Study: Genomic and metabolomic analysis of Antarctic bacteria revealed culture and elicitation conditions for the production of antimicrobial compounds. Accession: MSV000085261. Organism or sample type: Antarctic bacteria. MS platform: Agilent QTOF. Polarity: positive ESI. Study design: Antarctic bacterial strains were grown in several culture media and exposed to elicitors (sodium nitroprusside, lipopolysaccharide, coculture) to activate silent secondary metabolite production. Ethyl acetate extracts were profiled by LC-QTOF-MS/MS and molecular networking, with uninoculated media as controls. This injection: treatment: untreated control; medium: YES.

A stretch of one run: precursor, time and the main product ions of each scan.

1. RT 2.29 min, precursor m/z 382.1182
m/z | RA
:--- | :---
130.033 | 1
165.119 | 1
235.080 | 2
245.184 | 2
322.325 | 1
335.111 | 1
336.127 | 1
339.134 | 1
356.233 | 1
364.111 | 10
364.188 | 1
365.117 | 3
367.204 | 1
382.119 | 100

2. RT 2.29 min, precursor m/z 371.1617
m/z | RA
:--- | :---
107.086 | 1
212.139 | 1
250.880 | 1
262.219 | 1
268.265 | 1
270.185 | 1
371.161 | 100

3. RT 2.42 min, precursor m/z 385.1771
m/z | RA
:--- | :---
69.031 | 47
91.057 | 100
118.027 | 32
119.046 | 61
123.948 | 51
146.024 | 79
167.065 | 46
167.083 | 25
179.083 | 29
204.077 | 47
220.083 | 17
222.088 | 19
238.093 | 15
279.077 | 31

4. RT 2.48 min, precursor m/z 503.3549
m/z | RA
:--- | :---
105.065 | 13
500.811 | 1
503.360 | 100

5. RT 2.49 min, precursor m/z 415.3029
m/z | RA
:--- | :---
67.055 | 5
415.303 | 100

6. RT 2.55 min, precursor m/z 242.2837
m/z | RA
:--- | :---
57.073 | 100
70.067 | 14
71.091 | 97
72.093 | 13
85.105 | 56
103.082 | 14
159.121 | 16

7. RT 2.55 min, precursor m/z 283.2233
m/z | RA
:--- | :---
69.072 | 38
71.090 | 64
95.088 | 100
103.078 | 24
109.110 | 43
111.123 | 74
130.069 | 86
155.090 | 40
211.212 | 43
212.213 | 24
267.979 | 44

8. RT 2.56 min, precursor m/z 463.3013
m/z | RA
:--- | :---
53.002 | 10
105.071 | 6
111.043 | 52
127.041 | 40
142.064 | 7
155.073 | 9
199.095 | 12
215.094 | 22
243.127 | 14
255.086 | 8
257.762 | 6
377.192 | 26
431.473 | 6
463.306 | 100

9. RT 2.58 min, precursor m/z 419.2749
m/z | RA
:--- | :---
69.038 | 34
70.069 | 36
87.043 | 83
100.087 | 100
121.033 | 78
139.072 | 61
145.063 | 41
293.133 | 65
306.237 | 37
334.125 | 53
347.098 | 38
354.214 | 93
404.259 | 58
419.272 | 34

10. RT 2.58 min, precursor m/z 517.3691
m/z | RA
:--- | :---
68.052 | 3
74.031 | 4
119.073 | 3
130.060 | 2
232.128 | 7
247.135 | 5
281.165 | 4
315.998 | 6
347.137 | 4
355.070 | 2
360.193 | 3
444.196 | 3
502.265 | 3
517.368 | 100

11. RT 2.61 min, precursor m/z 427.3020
m/z | RA
:--- | :---
427.303 | 100

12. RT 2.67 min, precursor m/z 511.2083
m/z | RA
:--- | :---
71.085 | 7
87.042 | 12
103.052 | 12
105.072 | 20
143.042 | 6
149.122 | 9
158.056 | 18
250.122 | 10
271.078 | 5
319.195 | 8
381.263 | 5
431.215 | 17
495.322 | 7
511.209 | 100

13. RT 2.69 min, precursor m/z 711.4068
m/z | RA
:--- | :---
585.314 | 1
645.002 | 2
646.310 | 1
671.452 | 1
677.175 | 1
695.204 | 1
698.049 | 1
707.598 | 1
711.411 | 100

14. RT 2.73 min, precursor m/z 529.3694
m/z | RA
:--- | :---
104.114 | 4
149.056 | 3
247.082 | 6
277.206 | 6
299.160 | 5
303.204 | 7
311.197 | 4
358.316 | 8
376.304 | 3
393.232 | 6
462.227 | 3
462.257 | 4
497.249 | 4
529.372 | 100

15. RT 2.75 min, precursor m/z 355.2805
m/z | RA
:--- | :---
72.082 | 2
118.086 | 5
289.137 | 2
355.283 | 100

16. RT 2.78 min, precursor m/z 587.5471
m/z | RA
:--- | :---
515.168 | 1
587.549 | 100

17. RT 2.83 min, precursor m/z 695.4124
m/z | RA
:--- | :---
556.253 | 3
690.947 | 2
691.938 | 3
692.147 | 1
695.411 | 100

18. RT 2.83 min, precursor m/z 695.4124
m/z | RA
:--- | :---
158.963 | 5
391.199 | 3
553.497 | 8
554.493 | 8
610.379 | 5
631.323 | 6
637.339 | 5
695.413 | 100

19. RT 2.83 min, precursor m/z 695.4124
m/z | RA
:--- | :---
69.066 | 31
121.100 | 7
169.115 | 1
214.151 | 3
219.173 | 14
317.166 | 4
458.246 | 6
551.622 | 2
555.503 | 1
602.349 | 2
651.428 | 6
669.054 | 1
691.003 | 4
695.412 | 100

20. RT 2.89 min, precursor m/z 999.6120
m/z | RA
:--- | :---
402.216 | 2
584.973 | 1
616.390 | 1
792.050 | 1
863.586 | 1
995.499 | 2
999.612 | 100

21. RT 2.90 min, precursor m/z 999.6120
m/z | RA
:--- | :---
82.006 | 2
211.142 | 3
267.015 | 2
280.830 | 3
312.126 | 2
353.951 | 3
525.339 | 5
592.406 | 3
835.470 | 6
915.507 | 3
941.719 | 3
981.597 | 5
985.146 | 2
999.613 | 100

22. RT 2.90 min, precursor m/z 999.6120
m/z | RA
:--- | :---
244.089 | 5
289.108 | 3
369.173 | 3
400.188 | 3
445.068 | 3
465.117 | 5
535.268 | 3
539.356 | 3
605.272 | 3
733.338 | 3
737.478 | 6
852.542 | 6
916.477 | 3
999.611 | 100

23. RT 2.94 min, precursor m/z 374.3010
m/z | RA
:--- | :---
138.061 | 9
374.300 | 100

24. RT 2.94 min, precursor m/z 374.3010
m/z | RA
:--- | :---
245.086 | 11
356.293 | 25
374.301 | 100

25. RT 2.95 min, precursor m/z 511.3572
m/z | RA
:--- | :---
508.871 | 1
511.359 | 100

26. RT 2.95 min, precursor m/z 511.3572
m/z | RA
:--- | :---
75.046 | 15
123.120 | 24
126.034 | 22
149.025 | 28
172.034 | 7
229.077 | 19
275.168 | 10
287.119 | 8
374.287 | 12
390.918 | 22
444.283 | 41
493.311 | 18
511.357 | 100

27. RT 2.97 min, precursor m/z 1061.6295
m/z | RA
:--- | :---
358.130 | 2
668.427 | 2
914.576 | 1
1056.454 | 1
1061.629 | 100

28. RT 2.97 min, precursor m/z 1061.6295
m/z | RA
:--- | :---
412.188 | 1
457.206 | 3
471.177 | 1
588.547 | 1
705.306 | 1
755.151 | 1
785.487 | 1
825.506 | 4
1043.021 | 1
1043.636 | 1
1054.736 | 1
1061.635 | 100

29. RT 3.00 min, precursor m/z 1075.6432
m/z | RA
:--- | :---
660.292 | 1
668.438 | 1
988.301 | 1
1070.911 | 1
1075.646 | 100

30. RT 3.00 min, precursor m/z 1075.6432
m/z | RA
:--- | :---
471.244 | 1
535.419 | 1
596.300 | 1
642.291 | 1
680.326 | 1
798.486 | 1
808.372 | 1
815.499 | 1
838.536 | 1
916.918 | 1
1070.299 | 1
1075.645 | 100
